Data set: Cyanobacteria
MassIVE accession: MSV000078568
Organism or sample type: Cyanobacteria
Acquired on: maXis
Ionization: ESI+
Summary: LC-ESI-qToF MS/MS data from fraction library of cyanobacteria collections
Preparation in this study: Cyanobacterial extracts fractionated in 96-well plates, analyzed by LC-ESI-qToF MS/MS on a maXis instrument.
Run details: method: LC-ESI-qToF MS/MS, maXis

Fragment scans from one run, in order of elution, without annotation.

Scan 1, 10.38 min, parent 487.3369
mz,intensity
123.0775,7
173.0814,10
219.0615,10
226.9553,8
263.0063,9
265.9652,8
275.1129,8
313.2747,9
319.1474,8
353.2072,8
416.2960,9
420.0022,8
431.4261,8
449.3426,8
457.2572,8
485.2848,12
485.3552,100
485.7930,9

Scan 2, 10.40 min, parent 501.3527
mz,intensity
158.9668,15
226.9511,100
227.9563,8
249.1102,14
250.8665,8
294.9416,15
345.1955,8
362.9288,31
388.8624,9
437.2301,9
455.3194,8
457.1509,10
463.2997,10
492.8699,8
498.5275,16
498.7930,8
499.3751,36
499.5194,9

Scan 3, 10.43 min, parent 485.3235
mz,intensity
121.0925,28
136.1147,22
219.1382,30
223.0965,21
239.1611,22
243.9384,25
266.9868,25
352.8924,27
383.1533,29
429.3048,24
431.2624,30
441.2982,44
452.5050,26
477.3626,22
482.2696,39
482.5600,100
483.2637,38
483.5495,32

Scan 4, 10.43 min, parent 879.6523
mz,intensity
189.0915,3
200.9538,5
246.2276,3
265.9656,4
266.9088,3
451.3547,100
451.4187,5
452.3571,43
453.3609,7
469.3660,26
470.3687,7
471.1046,5
473.1025,8
486.3629,3
741.8727,5
815.5280,4
876.6069,8
877.6043,6

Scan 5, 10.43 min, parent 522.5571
mz,intensity
150.1322,46
164.1192,48
213.0028,57
252.8810,50
270.3132,100
277.1859,55
380.1489,48
388.8480,77
453.1697,47
457.3480,54
467.3699,60
467.8389,50
468.3296,66
478.8330,54
488.3268,54
506.5590,59
507.4460,57
520.8101,48

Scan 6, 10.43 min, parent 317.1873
mz,intensity
105.0700,18
125.0587,24
137.0936,19
142.0648,17
153.0568,18
159.1240,20
163.1470,20
165.1301,33
167.1328,17
203.1087,18
257.1829,22
264.1790,22
281.7090,18
293.6949,20
315.1043,92
315.1902,22
315.2236,100
315.3475,20

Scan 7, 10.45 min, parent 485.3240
mz,intensity
142.9410,42
154.1193,46
208.0634,47
226.9462,58
250.1263,47
255.2846,46
326.6979,42
375.2059,42
401.0094,43
431.2701,57
441.2979,43
477.3491,47
481.5685,49
482.2667,60
482.5537,100
483.2769,56
483.3634,64
483.5209,44

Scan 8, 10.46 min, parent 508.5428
mz,intensity
97.0669,10
109.1009,10
133.1046,10
139.0740,10
159.1213,9
188.0968,10
230.1132,10
256.2996,10
306.9054,11
415.2694,10
441.2950,14
448.2065,11
451.3353,16
463.3797,100
464.3817,36
465.3828,18
471.1011,15
476.3012,19

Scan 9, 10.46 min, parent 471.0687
mz,intensity
116.0508,18
118.0553,10
128.1420,11
172.1159,18
179.1415,10
199.0011,11
200.9605,11
226.9505,11
265.9602,10
403.2795,15
409.2062,10
427.2816,14
428.2704,9
451.3528,13
468.3366,11
468.8071,10
469.2891,18
469.3845,100

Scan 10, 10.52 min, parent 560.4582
mz,intensity
186.0992,36
268.9535,36
434.2464,38
435.2451,59
447.2156,73
461.2301,64
462.2455,47
487.3637,33
507.2775,77
517.2581,33
534.2682,40
535.2706,87
535.3017,71
536.2819,58
557.3260,44
557.4402,100
558.4333,64
558.5601,41

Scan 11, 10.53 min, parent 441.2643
mz,intensity
167.0042,67
181.0481,67
229.1065,70
235.1598,74
306.8883,74
318.1710,69
362.3394,93
363.1134,67
363.3485,85
372.1673,69
377.2800,67
401.2728,74
401.3087,69
402.2299,85
404.6956,89
423.4181,65
439.2821,100
439.5013,67

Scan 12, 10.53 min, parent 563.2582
mz,intensity
158.9638,54
362.9281,59
430.9150,70
434.2455,38
435.2525,42
436.2640,39
447.2186,31
461.2365,41
507.2756,31
534.2582,70
535.2670,100
535.3027,63
536.3104,35
537.2720,28
560.4088,26
560.5002,71
561.3195,28
561.5120,31

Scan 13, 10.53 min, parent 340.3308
mz,intensity
88.0728,85
108.0541,77
124.9964,98
147.0593,66
179.1018,85
270.3064,100
283.1066,72
299.3167,66
300.3192,83
305.3115,85
309.2419,85
323.3375,81
327.1962,66
338.1342,79
338.3483,81

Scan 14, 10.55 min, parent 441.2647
mz,intensity
119.0847,61
173.1326,69
184.1210,66
234.8856,70
267.8786,81
269.0130,69
296.3026,64
304.8983,63
315.1367,84
362.3321,64
372.1678,67
383.2162,66
397.3891,64
438.2397,86
438.3390,63
438.3806,67
439.2470,100
439.2913,81

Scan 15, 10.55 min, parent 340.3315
mz,intensity
88.0841,77
122.0974,94
160.1372,83
192.8280,81
200.1990,100
301.0855,92

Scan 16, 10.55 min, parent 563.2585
mz,intensity
130.1603,23
158.9639,26
203.9122,30
226.9501,50
289.1781,23
304.1623,31
313.0464,26
362.9244,100
430.9109,35
434.2375,30
435.2592,28
447.2187,44
520.5905,35
536.3030,32
560.5012,69
561.3203,43
561.4036,31
561.5055,37

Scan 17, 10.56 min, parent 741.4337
mz,intensity
157.0554,34
184.8858,30
200.9513,100
226.9530,52
243.9449,52
264.9268,32
307.1397,32
320.2508,34
321.1415,31
403.2605,34
405.9738,30
441.2951,40
480.2889,29
537.9055,60
570.3948,30
621.3961,30
737.5052,48
737.5496,32

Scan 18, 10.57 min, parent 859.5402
mz,intensity
158.9640,5
226.9498,15
255.9332,3
267.0903,4
296.8635,4
314.9996,5
315.1538,4
316.1578,5
362.9221,4
377.2831,5
441.2967,100
442.3000,26
443.3059,9
447.9070,4
800.7240,4
857.5378,5
857.7174,5
859.5366,19

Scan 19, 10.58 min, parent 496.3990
mz,intensity
97.0295,18
98.0336,18
158.9647,13
179.9892,13
185.8848,13
226.9521,100
227.1264,74
294.9320,20
353.2689,80
360.3315,15
362.9210,17
387.1625,13
425.1342,13
430.9127,12
432.9765,12
458.1205,15
463.2895,15
494.5602,77

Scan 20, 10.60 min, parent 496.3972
mz,intensity
135.0879,10
139.1485,12
142.8527,10
155.0714,16
158.9642,16
165.0905,10
217.1042,11
223.7948,11
226.9511,100
227.1275,35
228.1248,22
353.2672,69
354.2709,19
355.2604,21
362.9288,19
410.1518,11
493.3098,12
494.5633,49

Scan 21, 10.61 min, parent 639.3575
mz,intensity
115.1100,35
161.0164,33
186.1207,37
197.0829,32
226.9494,61
277.1189,37
283.2631,100
284.2636,49
301.1705,33
311.2920,31
355.1571,31
388.1728,31
501.3879,36
581.2054,33
635.4362,53
636.4273,39
637.3634,36
637.4234,46

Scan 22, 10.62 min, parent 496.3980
mz,intensity
158.9668,19
226.9507,100
227.1272,65
228.1320,19
258.2527,5
285.1184,5
294.9371,11
326.3924,6
353.2686,58
354.2690,12
362.9246,21
427.2769,6
455.3084,6
456.3241,7
460.3210,6
465.2473,6
471.3868,5
494.5670,55

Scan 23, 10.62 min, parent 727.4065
mz,intensity
123.0818,57
137.1098,51
158.9647,50
213.1769,55
226.9516,100
233.1806,47
252.8860,53
270.8986,47
310.1589,47
320.8680,75
401.9184,47
463.2539,60
467.1202,54
685.4471,50
704.4735,49
724.5513,49
725.4850,67
725.6470,63

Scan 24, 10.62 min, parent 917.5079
mz,intensity
158.9708,4
226.9466,5
299.1994,4
379.2647,3
441.2921,4
497.4030,4
501.3918,100
501.4802,6
502.3928,36
503.3960,6
566.8781,4
579.2692,5
580.2621,3
592.9446,4
633.4558,4
640.2766,5
650.1791,3
674.5251,3

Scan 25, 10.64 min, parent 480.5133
mz,intensity
133.0864,3
135.0699,3
141.1297,3
172.1312,3
226.9489,3
227.1277,16
242.2921,3
243.2925,3
282.8155,3
288.1773,3
441.2978,100
442.3009,21
444.8186,3
459.3062,3
478.2531,3
478.3196,3
478.4893,4
478.7635,3

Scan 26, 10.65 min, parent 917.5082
mz,intensity
158.9609,8
226.9508,17
227.9517,4
413.0714,4
430.9203,5
441.3106,4
498.8911,4
501.3917,100
502.3954,34
503.3980,11
513.2441,4
565.2507,4
579.2485,4
580.2709,6
607.2596,6
639.2737,6
640.2879,7
800.5419,4

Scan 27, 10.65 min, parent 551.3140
mz,intensity
120.9875,36
121.0684,43
130.1570,100
136.1124,43
173.0748,32
213.0348,33
227.1312,47
228.1319,43
287.1553,39
298.3522,33
307.1882,43
354.2739,32
362.9202,35
385.2905,33
398.3133,39
413.2655,33
481.2592,35
481.8899,33

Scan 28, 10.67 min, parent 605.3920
mz,intensity
151.1380,50
168.0833,53
198.9873,54
214.1563,58
265.9583,97
281.2284,61
299.0758,49
318.1887,53
401.9666,59
456.2923,54
469.9220,65
523.2897,53
535.4336,73
573.3296,60
587.4110,48
602.4329,66
603.3405,76
603.4258,100

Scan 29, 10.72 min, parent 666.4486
mz,intensity
113.8777,48
144.1018,46
145.0611,38
158.9641,69
168.8940,52
189.0968,45
226.9487,100
251.1185,38
283.2649,96
296.2267,47
326.3385,43
336.2240,46
351.2095,41
463.8794,38
555.3602,51
646.9567,43
663.4470,63
663.5128,48

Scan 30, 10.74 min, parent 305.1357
mz,intensity
166.9115,100
215.0633,84
237.0028,71
253.9207,53
268.1581,92
279.9750,75
303.1414,90
303.2531,69

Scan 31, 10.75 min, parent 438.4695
mz,intensity
105.0699,54
142.0551,41
149.0296,43
169.1138,63
180.8819,55
197.9752,53
216.9200,43
300.9604,55
315.0977,54
315.1635,72
317.2152,52
356.1595,45
371.1664,100
372.1650,54
392.8008,63
401.2723,53
414.0661,71
419.3784,45

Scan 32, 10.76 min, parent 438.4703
mz,intensity
123.0950,45
130.9967,50
184.9016,46
189.0202,42
214.9670,45
226.9503,61
246.0775,54
253.8878,46
285.1486,56
300.9664,65
315.1552,100
316.1652,44
317.2167,49
340.9280,44
371.1627,99
388.8716,43
435.2427,44
436.6941,46

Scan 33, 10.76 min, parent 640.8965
mz,intensity
107.9650,75
133.0856,75
136.1167,70
158.9665,70
175.1169,83
226.9555,100
243.9319,68
284.2691,66
330.2351,69
343.1836,63
385.1793,65
387.1903,77
446.3929,87
451.3457,66
472.4412,66
501.3954,76
606.3870,65
623.5599,65

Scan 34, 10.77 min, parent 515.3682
mz,intensity
158.9619,38
172.1126,27
226.9526,100
243.9397,42
289.1394,27
294.9438,24
347.0904,24
362.9159,37
375.9475,24
381.2743,26
381.3086,26
441.2943,45
447.8990,36
452.2549,28
472.1040,37
477.3552,23
512.8423,24
513.4028,41

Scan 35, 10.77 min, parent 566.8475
mz,intensity
108.0788,11
150.1245,11
155.0593,10
158.9638,42
172.1231,9
226.9546,100
227.1388,10
294.9473,19
362.9282,31
363.9209,11
364.9388,20
430.9133,34
454.3771,11
501.3906,32
502.3955,28
520.5983,10
527.2835,16
564.4789,10

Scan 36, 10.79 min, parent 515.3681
mz,intensity
107.9650,30
135.0049,33
158.9668,31
174.0468,30
226.9477,76
243.9412,34
269.3059,39
316.8481,37
337.1473,31
362.9289,72
381.2973,34
441.3004,70
473.1147,100
477.3028,64
512.4050,31
512.5392,45
513.2537,60
513.4014,57

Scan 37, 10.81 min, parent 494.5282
mz,intensity
121.0666,8
165.0965,8
226.9509,22
227.1279,100
228.1299,13
291.2413,8
294.9451,11
343.2313,8
353.2703,31
354.2775,10
362.9243,10
427.2743,11
427.3277,9
453.7804,8
455.1263,10
455.3124,18
491.3123,17
492.5522,15

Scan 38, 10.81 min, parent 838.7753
mz,intensity
135.0858,10
158.9648,20
217.0986,10
226.9529,100
294.9383,16
333.1372,12
348.1362,10
419.1500,10
430.9096,16
441.2889,12
458.1718,10
565.2430,10
566.8918,12
633.8207,10
634.8809,12
702.8574,14
703.8802,11
836.5466,10

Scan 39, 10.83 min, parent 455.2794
mz,intensity
116.0492,33
130.1646,32
175.0183,32
189.0175,34
209.1957,32
214.1656,32
249.9407,36
289.0845,48
305.1672,34
315.2249,38
347.2498,34
383.3321,40
412.3060,38
413.2691,100
440.2060,37
453.2306,46
453.2971,39
453.5251,33

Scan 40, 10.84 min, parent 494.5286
mz,intensity
103.0546,38
165.0859,41
203.9089,26
209.1129,29
226.9523,63
227.1293,100
228.1358,33
251.1185,30
283.1431,25
287.1477,26
298.7934,27
333.1738,26
353.2673,73
382.7831,28
425.1306,26
455.3152,76
456.3153,45
492.3013,26

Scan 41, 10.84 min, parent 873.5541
mz,intensity
226.9507,42
243.9350,13
315.1626,13
438.4991,27
439.5020,22
441.2975,100
442.3045,32
443.2963,29
455.3137,94
456.3141,54
457.3639,17
458.2834,24
458.3598,28
458.4106,12
459.3584,12
592.2834,12
593.2679,29
871.5587,17

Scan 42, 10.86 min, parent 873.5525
mz,intensity
158.9626,8
226.9501,21
416.0850,7
430.9044,8
438.5015,17
439.5157,11
441.2973,94
442.3000,24
443.3048,10
455.3134,100
456.3147,26
457.2733,21
458.2719,8
458.3701,9
498.9054,10
593.2722,16
870.6273,8
871.5667,10

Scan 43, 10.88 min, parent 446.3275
mz,intensity
139.0808,71
158.9698,57
215.1423,49
226.9504,98
243.9390,100
249.9189,63
293.1768,48
314.3145,47
371.1758,53
376.0288,52
389.2251,62
399.2467,71
405.3281,47
418.3812,56
443.3081,100
443.3690,64
444.2647,49
444.4450,56

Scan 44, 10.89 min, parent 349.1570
mz,intensity
160.1319,35
168.0961,40
186.1266,33
197.1951,47
223.0984,35
226.1319,48
262.1360,41
265.0948,41
294.1826,38
307.1252,32
307.2926,35
332.1508,33
347.1725,100
347.2149,38
347.2560,33

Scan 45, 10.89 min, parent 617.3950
mz,intensity
134.9981,74
179.1790,68
222.1644,72
226.9514,76
247.1244,66
265.1823,72
292.1932,66
297.1658,63
323.8707,65
327.2126,65
334.3226,71
361.2504,65
444.2982,65
445.3011,68
532.3397,65
595.8601,88
614.3376,100
615.5400,94

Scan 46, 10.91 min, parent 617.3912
mz,intensity
163.0758,50
163.1139,61
195.0581,61
238.0485,58
281.1682,54
338.9145,54
350.2260,54
419.2768,54
429.3789,51
491.3037,77
500.4383,63
572.2484,55
573.4341,58
613.3336,54
614.3403,100
614.4082,69
615.2913,73
615.5002,68

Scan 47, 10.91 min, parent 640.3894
mz,intensity
109.0407,53
203.0774,52
225.1078,72
226.9513,100
235.0925,52
243.1962,76
272.2035,60
275.1261,62
283.2638,80
399.3619,52
446.3932,51
573.2911,52
611.4430,59
632.3599,64
637.4312,87
638.3446,52
638.4174,67
638.4957,58

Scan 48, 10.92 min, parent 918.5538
mz,intensity
145.1019,45
197.9781,41
226.9508,89
246.1276,44
303.1044,44
362.9183,49
379.9240,67
495.5740,63
498.8996,64
501.3940,65
525.2984,42
563.4540,41
565.2517,43
579.2524,100
579.3953,41
607.2524,70
639.2739,55
651.8621,58

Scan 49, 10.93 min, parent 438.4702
mz,intensity
103.0383,40
107.0737,45
139.0430,40
189.0173,42
214.2522,81
233.9771,42
243.2850,42
271.1701,51
300.9587,46
301.1846,42
306.1771,45
311.7479,60
315.1609,100
317.2060,49
371.1637,75
435.1839,58
436.2366,46
436.2906,58

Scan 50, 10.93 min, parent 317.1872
mz,intensity
91.0512,32
123.0795,30
135.0881,29
150.1001,29
155.0815,42
159.0133,43
159.1111,28
163.1162,43
163.1442,65
177.0833,31
180.0853,43
221.1185,37
251.2097,39
269.0741,28
315.1033,87
315.1394,72
315.1681,33
315.2265,100

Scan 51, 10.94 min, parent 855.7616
mz,intensity
158.9638,10
226.9525,26
233.1166,7
265.9633,8
385.2858,8
427.2756,13
438.5026,69
439.5076,23
441.2958,100
442.3008,28
443.3030,9
455.3109,9
566.8870,9
571.2771,10
583.8787,9
688.8245,8
719.8507,8
824.0869,8

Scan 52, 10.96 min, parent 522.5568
mz,intensity
184.8849,26
185.8927,29
216.9284,27
253.8842,28
270.3232,65
322.8644,26
329.0894,26
385.2502,34
393.3325,33
417.3348,30
441.2990,49
453.2191,28
455.3053,100
456.3109,38
458.2521,27
461.5288,27
508.2964,28
520.5826,41

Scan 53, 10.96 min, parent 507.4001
mz,intensity
172.0627,19
200.0968,20
227.1292,28
232.9801,31
236.1394,23
296.2999,19
317.0885,21
374.9021,18
417.2413,23
437.2340,43
441.2965,100
442.3057,50
459.3686,22
464.5341,20
467.3212,18
474.7827,21
491.3768,24
505.3216,32

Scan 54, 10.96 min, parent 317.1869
mz,intensity
58.9082,25
97.0667,28
107.0901,26
121.1074,28
153.0539,26
157.1021,44
175.0823,26
181.9454,27
196.1288,27
203.1194,26
249.1513,29
256.9142,27
277.2149,27
301.2084,31
315.1056,87
315.1413,39
315.1734,41
315.2264,100

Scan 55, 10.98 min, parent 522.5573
mz,intensity
121.1008,16
163.0042,13
225.9158,16
226.9427,15
232.0573,14
240.2754,13
249.8804,14
282.3062,16
320.8727,19
441.2949,15
441.8846,14
443.2993,14
455.3128,100
456.3093,27
460.2857,17
485.2919,15
519.5693,24
520.5739,40

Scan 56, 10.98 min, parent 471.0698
mz,intensity
116.0544,26
149.1288,31
158.9654,29
172.1155,100
197.9776,25
239.1880,28
270.9692,27
286.0322,26
355.2881,27
383.1949,26
424.2809,40
429.3240,33
429.3744,30
430.4089,28
468.7845,33
469.2363,37
469.2975,53
469.3816,67

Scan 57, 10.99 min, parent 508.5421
mz,intensity
133.0882,22
227.1252,38
256.3001,24
261.1632,22
270.3129,38
281.8951,22
304.9803,22
308.8977,21
309.1778,25
441.2929,100
441.3536,22
442.1690,23
442.2979,68
473.6604,27
487.3409,22
505.2730,25
505.8098,23
506.5546,28

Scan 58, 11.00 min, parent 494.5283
mz,intensity
158.9651,8
162.9103,6
226.9485,28
242.2802,27
243.2979,5
261.1055,6
270.3145,11
270.9723,5
319.3777,5
362.9227,9
388.0434,5
451.3566,7
455.3112,100
456.3107,29
457.3170,11
469.3604,5
491.4425,7
492.5422,8

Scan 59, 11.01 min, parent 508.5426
mz,intensity
139.0757,14
215.0921,18
227.1273,40
286.1568,16
353.2709,24
362.9379,15
367.2888,14
371.1620,19
437.1341,14
441.2984,100
442.2964,18
442.3616,22
464.5140,27
471.1081,17
491.2710,14
506.2974,20
506.5569,15
506.7948,15

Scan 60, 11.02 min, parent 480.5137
mz,intensity
127.1415,11
149.0279,14
184.8958,8
193.0925,9
232.1241,8
243.9407,11
268.0905,10
293.1679,8
344.3596,9
398.8164,11
399.7068,9
413.2763,9
434.3267,8
437.0176,11
441.2973,100
441.3977,10
442.3010,29
477.3021,11
